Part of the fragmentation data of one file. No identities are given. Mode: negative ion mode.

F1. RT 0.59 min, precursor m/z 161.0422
strong (>30%): 143.0321 146.0428 161.0423
medium (5-30%): 149.0422
weak (<5%): 144.0356 147.0466

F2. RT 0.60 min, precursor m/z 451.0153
strong (>30%): 215.0309 377.0853 379.0819 387.1139
medium (5-30%): 165.0379 191.0536 195.0487 217.0279 341.1077 378.0878

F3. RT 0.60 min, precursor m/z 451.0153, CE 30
strong (>30%): 108.8991

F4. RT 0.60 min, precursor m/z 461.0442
strong (>30%): 215.0309 217.0279 387.1139
medium (5-30%): 135.0268 341.1077 388.1153
weak (<5%): 146.0428 216.0337 245.0408 461.0443

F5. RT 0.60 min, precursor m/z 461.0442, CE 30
strong (>30%): 118.9281

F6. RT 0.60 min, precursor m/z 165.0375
strong (>30%): 165.0375
medium (5-30%): 135.0268 161.0424
weak (<5%): 131.0314 132.0270 136.0292 162.0455

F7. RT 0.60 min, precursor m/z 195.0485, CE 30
strong (>30%): 75.0063 129.0163 195.0485
medium (5-30%): 59.0117 71.0114 85.0269 87.0062 89.0215 99.0059 159.0266

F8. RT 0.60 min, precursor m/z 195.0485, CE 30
strong (>30%): 75.0063 129.0163 195.0485
medium (5-30%): 59.0115 71.0115 87.0061 96.9573 96.9663 99.0061 159.0269

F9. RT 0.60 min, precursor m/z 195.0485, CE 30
strong (>30%): 75.0063 129.0163 195.0484
medium (5-30%): 59.0116 71.0114 85.0270 87.0060 89.0216 99.0060 159.0271

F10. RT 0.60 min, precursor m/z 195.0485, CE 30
strong (>30%): 75.0063 96.9573 129.0163 195.0482
medium (5-30%): 87.0059 96.8597 99.0058 159.0272

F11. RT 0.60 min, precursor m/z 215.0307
strong (>30%): 215.0309
medium (5-30%): 135.0268 165.0379 191.0536 195.0487
weak (<5%): 146.0428 149.0422 161.0424 166.0401 196.0511

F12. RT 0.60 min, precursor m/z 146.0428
strong (>30%): 143.0321 146.0428
weak (<5%): 144.0356

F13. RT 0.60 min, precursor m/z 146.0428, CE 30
strong (>30%): 102.0534 128.0321
medium (5-30%): 96.8625 146.0432

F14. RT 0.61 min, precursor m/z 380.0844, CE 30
strong (>30%): 342.1109 380.0863

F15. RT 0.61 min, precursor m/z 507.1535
strong (>30%): 179.0537 377.0853 379.0819
medium (5-30%): 165.0379 191.0536 195.0487 378.0878 447.1339
weak (<5%): 135.0268 380.0844

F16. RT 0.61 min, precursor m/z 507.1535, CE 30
strong (>30%): 165.0374

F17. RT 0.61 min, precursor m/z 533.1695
strong (>30%): 179.0537 377.0853 379.0819 387.1139
medium (5-30%): 165.0379 191.0536 195.0487 378.0878 388.1153 447.1339

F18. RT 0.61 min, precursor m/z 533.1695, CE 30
strong (>30%): 191.0534
medium (5-30%): 72.2764 96.8622

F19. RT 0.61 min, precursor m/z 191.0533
strong (>30%): 165.0379 179.0537
medium (5-30%): 135.0268 161.0424 191.0533
weak (<5%): 180.0558

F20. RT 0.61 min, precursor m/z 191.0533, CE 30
strong (>30%): 111.0061
medium (5-30%): 85.0269 87.0062 129.0163 191.0534
weak (<5%): 57.0326 173.0061

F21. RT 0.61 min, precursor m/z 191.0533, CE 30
strong (>30%): 191.0535
medium (5-30%): 85.0269 111.0059 112.9850
weak (<5%): 87.0060 99.0059 117.0165 133.0114 154.9959 173.0059

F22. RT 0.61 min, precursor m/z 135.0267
strong (>30%): 135.0268
medium (5-30%): 131.0314 132.0270

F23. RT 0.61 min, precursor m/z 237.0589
strong (>30%): 165.0379 179.0537 195.0487
medium (5-30%): 135.0268 161.0424 191.0533 237.0589
weak (<5%): 180.0558

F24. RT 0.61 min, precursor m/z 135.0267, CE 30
strong (>30%): 75.0061
medium (5-30%): 59.0118 72.9905 96.8581 135.0271

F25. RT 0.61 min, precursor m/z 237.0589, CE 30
strong (>30%): 87.0062
medium (5-30%): 129.0161
weak (<5%): 237.0591

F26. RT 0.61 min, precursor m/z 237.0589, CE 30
strong (>30%): 87.0062
medium (5-30%): 129.0161
weak (<5%): 237.0590

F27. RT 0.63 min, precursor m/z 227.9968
strong (>30%): 179.0537
medium (5-30%): 149.0424 227.9970
weak (<5%): 180.0558

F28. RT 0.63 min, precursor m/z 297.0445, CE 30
strong (>30%): 105.0165

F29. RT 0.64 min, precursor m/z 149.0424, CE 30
strong (>30%): 75.0064 89.0217 149.0430

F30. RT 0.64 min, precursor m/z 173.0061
strong (>30%): 142.9957 173.0061
weak (<5%): 143.9991

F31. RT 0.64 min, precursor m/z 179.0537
strong (>30%): 165.0379 179.0537
medium (5-30%): 135.0268 161.0424
weak (<5%): 131.0314 132.0270 166.0401

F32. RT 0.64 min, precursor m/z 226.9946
strong (>30%): 226.9947
weak (<5%): 149.0424

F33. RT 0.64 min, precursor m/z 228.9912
strong (>30%): 226.9947
medium (5-30%): 228.9916
weak (<5%): 149.0424

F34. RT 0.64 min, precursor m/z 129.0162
strong (>30%): 129.0162

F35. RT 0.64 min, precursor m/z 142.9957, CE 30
strong (>30%): 142.9957 143.0221

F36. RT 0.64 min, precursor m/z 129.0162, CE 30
strong (>30%): 67.0166

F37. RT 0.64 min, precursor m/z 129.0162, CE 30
strong (>30%): 57.0323 67.0167

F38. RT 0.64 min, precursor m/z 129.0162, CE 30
strong (>30%): 67.0165 85.0270

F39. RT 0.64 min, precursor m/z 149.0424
strong (>30%): 142.9957 149.0424
weak (<5%): 143.9991

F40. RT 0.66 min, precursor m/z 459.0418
strong (>30%): 133.0118
medium (5-30%): 439.0809
weak (<5%): 134.0144 142.9957

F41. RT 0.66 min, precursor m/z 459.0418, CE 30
strong (>30%): 116.9258

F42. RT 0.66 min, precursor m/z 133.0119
strong (>30%): 133.0119
weak (<5%): 129.0161

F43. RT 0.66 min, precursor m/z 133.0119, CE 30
strong (>30%): 71.0115 115.0009
medium (5-30%): 72.9906 89.0220 133.0114

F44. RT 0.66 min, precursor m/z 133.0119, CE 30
strong (>30%): 71.0115 115.0007
medium (5-30%): 72.9905 89.0219 133.0113

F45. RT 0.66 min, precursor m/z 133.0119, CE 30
strong (>30%): 71.0115 115.0008
medium (5-30%): 72.9906 89.0220 133.0110

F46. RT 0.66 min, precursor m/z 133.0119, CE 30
strong (>30%): 71.0115 115.0008
medium (5-30%): 72.9906 89.0218 133.0113
weak (<5%): 96.8610

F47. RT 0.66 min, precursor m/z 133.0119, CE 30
strong (>30%): 71.0115 115.0008
medium (5-30%): 72.9908 89.0217 133.0113

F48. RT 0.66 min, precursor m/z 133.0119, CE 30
strong (>30%): 71.0115 115.0008
medium (5-30%): 72.9907 87.0061 89.0217 133.0110

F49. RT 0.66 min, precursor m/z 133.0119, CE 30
strong (>30%): 71.0115 115.0009
medium (5-30%): 72.9904 89.0215 133.0116

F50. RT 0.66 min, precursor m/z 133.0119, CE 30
strong (>30%): 71.0115 115.0009
medium (5-30%): 72.9906 89.0220 133.0120

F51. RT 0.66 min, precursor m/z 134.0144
strong (>30%): 134.0144
medium (5-30%): 129.0161

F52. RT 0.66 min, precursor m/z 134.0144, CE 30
strong (>30%): 72.0148 116.0042
medium (5-30%): 71.0115 72.9907 73.9938 90.0251 134.0150
weak (<5%): 96.8603

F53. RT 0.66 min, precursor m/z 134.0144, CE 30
strong (>30%): 72.0148 116.0042
medium (5-30%): 71.0115 72.9909 134.0146
weak (<5%): 73.9944 90.0252

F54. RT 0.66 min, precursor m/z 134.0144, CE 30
strong (>30%): 72.0149 116.0043
medium (5-30%): 71.0114 72.9910 73.9941 96.8623 134.0149

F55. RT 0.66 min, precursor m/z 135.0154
strong (>30%): 133.0119

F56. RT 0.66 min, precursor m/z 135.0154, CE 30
strong (>30%): 71.0115 75.0063 117.0050
medium (5-30%): 72.9904 73.0154 99.9234 115.0007 135.0156

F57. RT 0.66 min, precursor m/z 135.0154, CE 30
strong (>30%): 71.0117 75.0063 96.8584 117.0047
medium (5-30%): 99.9233 115.0010

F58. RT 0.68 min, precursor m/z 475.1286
strong (>30%): 133.0119
weak (<5%): 134.0144 142.9957 475.1286

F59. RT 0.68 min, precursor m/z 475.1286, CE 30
strong (>30%): 133.0112
medium (5-30%): 71.0115 115.0008
weak (<5%): 96.8616

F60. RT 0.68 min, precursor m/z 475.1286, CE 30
strong (>30%): 133.0112
medium (5-30%): 115.0011

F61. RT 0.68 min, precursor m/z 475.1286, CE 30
strong (>30%): 96.8602 133.0112

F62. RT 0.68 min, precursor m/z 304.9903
strong (>30%): 133.0118
weak (<5%): 134.0144

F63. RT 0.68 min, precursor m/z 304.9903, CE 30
strong (>30%): 133.0113
medium (5-30%): 96.8592 115.0009 202.9481 244.9580

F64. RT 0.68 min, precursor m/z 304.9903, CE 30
strong (>30%): 133.0113
medium (5-30%): 115.0009 202.9489

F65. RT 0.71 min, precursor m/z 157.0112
strong (>30%): 157.0112

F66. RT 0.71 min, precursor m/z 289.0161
strong (>30%): 289.0166

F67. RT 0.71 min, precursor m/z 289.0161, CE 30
strong (>30%): 133.0112
medium (5-30%): 96.9569 96.9669 115.0013 186.9708

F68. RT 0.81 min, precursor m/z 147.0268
strong (>30%): 147.0269
medium (5-30%): 143.0325

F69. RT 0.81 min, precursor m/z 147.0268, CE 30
strong (>30%): 85.0269 101.0218 103.0374 129.0163

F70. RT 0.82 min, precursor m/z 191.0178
strong (>30%): 191.0180
weak (<5%): 147.0269

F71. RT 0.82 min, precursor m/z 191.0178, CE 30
strong (>30%): 87.0061 111.0060
medium (5-30%): 85.0269 191.0168
weak (<5%): 57.0324 129.0161

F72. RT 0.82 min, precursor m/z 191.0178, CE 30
strong (>30%): 87.0061 111.0060
medium (5-30%): 85.0268 191.0171
weak (<5%): 57.0325 129.0162

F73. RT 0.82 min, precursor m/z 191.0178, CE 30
strong (>30%): 87.0062 111.0061
medium (5-30%): 85.0269 191.0174
weak (<5%): 57.0326 129.0161

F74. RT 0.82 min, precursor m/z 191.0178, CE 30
strong (>30%): 87.0062 111.0060
medium (5-30%): 85.0269 191.0170
weak (<5%): 57.0325 102.9462 129.0161

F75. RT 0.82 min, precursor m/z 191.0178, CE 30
strong (>30%): 87.0061 111.0060
medium (5-30%): 85.0268 102.9460 191.0171
weak (<5%): 57.0326 129.0164 146.8954 146.9357 162.8903

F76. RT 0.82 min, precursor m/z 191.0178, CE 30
strong (>30%): 87.0062 111.0059
medium (5-30%): 85.0269 102.9461 191.0173
weak (<5%): 57.0324 129.0161 146.8952 146.9358 162.8905

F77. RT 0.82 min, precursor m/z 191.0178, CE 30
strong (>30%): 87.0061 111.0059
medium (5-30%): 85.0268 102.9460 146.8958 146.9356 162.8904 191.0173
weak (<5%): 57.0326 129.0158

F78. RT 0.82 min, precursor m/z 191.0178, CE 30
strong (>30%): 102.9459 111.0059
medium (5-30%): 85.0268 87.0060 129.0162 146.8960 146.9352 162.8905 191.0167
weak (<5%): 87.9228

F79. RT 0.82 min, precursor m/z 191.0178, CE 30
strong (>30%): 87.0061 102.9461 111.0059
medium (5-30%): 85.0269 146.8954 146.9354 162.8904 191.0172
weak (<5%): 87.9225 129.0164

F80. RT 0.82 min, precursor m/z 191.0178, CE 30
strong (>30%): 87.0061 102.9460 111.0060
medium (5-30%): 85.0268 129.0162 146.8957 146.9356 162.8904 191.0173
weak (<5%): 87.9227

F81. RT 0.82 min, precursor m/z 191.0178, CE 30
strong (>30%): 102.9460 111.0059
medium (5-30%): 85.0269 87.0061 146.8953 146.9359 162.8900 191.0170
weak (<5%): 57.0324 87.9227

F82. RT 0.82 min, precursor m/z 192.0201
strong (>30%): 192.0203
medium (5-30%): 147.0269

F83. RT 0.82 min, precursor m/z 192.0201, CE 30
strong (>30%): 112.0093
medium (5-30%): 85.0268 86.0303 87.0061 88.0096 111.0060 192.0202
weak (<5%): 96.8596 130.0200 174.0089

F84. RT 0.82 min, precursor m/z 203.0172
strong (>30%): 191.0180
medium (5-30%): 192.0203

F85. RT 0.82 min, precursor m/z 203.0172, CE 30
strong (>30%): 97.0266 141.0163
medium (5-30%): 69.0323 72.9906 115.0373

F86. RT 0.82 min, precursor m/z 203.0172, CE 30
strong (>30%): 97.0267 141.0164
medium (5-30%): 69.0323 72.9906 115.0378 203.0165

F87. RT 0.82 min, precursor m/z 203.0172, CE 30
strong (>30%): 97.0266 141.0164
medium (5-30%): 72.9907 85.0268 115.0369 129.0164

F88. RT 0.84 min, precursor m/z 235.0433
strong (>30%): 191.0180
medium (5-30%): 192.0203 217.0334

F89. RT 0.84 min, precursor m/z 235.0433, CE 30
strong (>30%): 83.0478 127.0370 155.0321 199.0224 217.0331
medium (5-30%): 72.9908 111.0423 115.0372

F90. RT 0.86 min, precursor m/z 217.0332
strong (>30%): 191.0180
medium (5-30%): 177.0382 192.0203 217.0334

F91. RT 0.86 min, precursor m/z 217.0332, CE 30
strong (>30%): 83.0477 127.0369 155.0322 199.0220
medium (5-30%): 72.9907 111.0421 115.0372 129.0524 137.0215 217.0330

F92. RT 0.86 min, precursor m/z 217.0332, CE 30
strong (>30%): 83.0476 127.0371 155.0321 199.0224
medium (5-30%): 72.9905 96.8599 111.0424 115.0372 174.9525 217.0332

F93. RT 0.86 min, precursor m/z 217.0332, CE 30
strong (>30%): 72.9906 83.0477 111.0422 127.0369 155.0320 174.9530 199.0223
medium (5-30%): 115.0371 118.9635 217.0332

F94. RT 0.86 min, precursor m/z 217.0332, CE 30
strong (>30%): 72.9904 83.0476 111.0422 127.0370 155.0322 174.9529 199.0221 217.0327
medium (5-30%): 96.9575 115.0373

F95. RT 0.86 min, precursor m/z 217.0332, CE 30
strong (>30%): 83.0475 111.0425 127.0367 155.0320 199.0222
medium (5-30%): 72.9906 115.0371 116.9257 174.9534 217.0329

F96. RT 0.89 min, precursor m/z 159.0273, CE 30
strong (>30%): 102.9861 130.9806
medium (5-30%): 57.0325 86.9911 113.0217 115.0371 141.0162 159.0271
weak (<5%): 97.0267 114.9859

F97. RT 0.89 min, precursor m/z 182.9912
strong (>30%): 182.9913
medium (5-30%): 139.0009 142.9957

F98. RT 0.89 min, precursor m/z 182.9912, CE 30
strong (>30%): 83.0113 95.0112 111.0060
medium (5-30%): 67.0166 139.0008

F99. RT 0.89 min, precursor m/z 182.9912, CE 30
strong (>30%): 83.0113 95.0112 111.0059
medium (5-30%): 67.0166 139.0008

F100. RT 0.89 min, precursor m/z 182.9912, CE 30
strong (>30%): 67.0166 83.0114 95.0112 111.0061
medium (5-30%): 139.0008

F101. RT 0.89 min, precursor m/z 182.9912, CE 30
strong (>30%): 83.0112 95.0110 111.0058
medium (5-30%): 67.0166 139.0010

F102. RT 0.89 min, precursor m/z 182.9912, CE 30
strong (>30%): 67.0166 83.0113 95.0110 111.0060
medium (5-30%): 139.0008
weak (<5%): 71.0115 96.8631

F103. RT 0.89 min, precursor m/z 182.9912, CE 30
strong (>30%): 83.0112 95.0110 111.0058
medium (5-30%): 67.0165 139.0006

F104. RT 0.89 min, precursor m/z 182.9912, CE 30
strong (>30%): 83.0113 95.0111 111.0059
medium (5-30%): 67.0166 139.0010

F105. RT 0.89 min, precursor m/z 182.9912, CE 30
strong (>30%): 67.0166 83.0112 95.0110 111.0060
medium (5-30%): 139.0014

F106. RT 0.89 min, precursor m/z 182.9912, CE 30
strong (>30%): 83.0113 95.0111 111.0059
medium (5-30%): 67.0165 139.0005

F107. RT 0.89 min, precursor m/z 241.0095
strong (>30%): 159.0273 177.0382
medium (5-30%): 241.0098
weak (<5%): 160.0297 178.0407

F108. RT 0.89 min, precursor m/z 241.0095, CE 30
strong (>30%): 96.8573 99.0060 112.9855 142.9958 173.0070

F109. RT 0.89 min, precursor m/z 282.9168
strong (>30%): 159.0273 182.9913
medium (5-30%): 139.0009 142.9957 282.9170
weak (<5%): 160.0297 183.9933 250.9789

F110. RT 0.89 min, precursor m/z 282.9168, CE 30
strong (>30%): 96.8566 96.8633 99.9230 115.9180

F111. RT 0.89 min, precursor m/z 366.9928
strong (>30%): 182.9913
medium (5-30%): 139.0009 142.9957 282.9170 366.9928
weak (<5%): 183.9933

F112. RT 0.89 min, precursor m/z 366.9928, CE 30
strong (>30%): 95.0115 139.0012 182.9908

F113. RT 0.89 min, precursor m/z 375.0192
strong (>30%): 159.0273 177.0382
medium (5-30%): 241.0098 282.9170 375.0193
weak (<5%): 160.0297 178.0407 351.0553

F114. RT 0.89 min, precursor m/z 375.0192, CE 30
strong (>30%): 182.9902

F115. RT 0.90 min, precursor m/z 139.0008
strong (>30%): 139.0009

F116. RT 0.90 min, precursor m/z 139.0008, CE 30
strong (>30%): 67.0166 73.0391 95.0109 96.8601

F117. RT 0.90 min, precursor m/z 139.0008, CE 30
strong (>30%): 67.0165 96.8601

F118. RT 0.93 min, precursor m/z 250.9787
strong (>30%): 182.9913 191.0177
medium (5-30%): 139.0009 142.9957
weak (<5%): 183.9933 187.0217 192.0199 250.9789
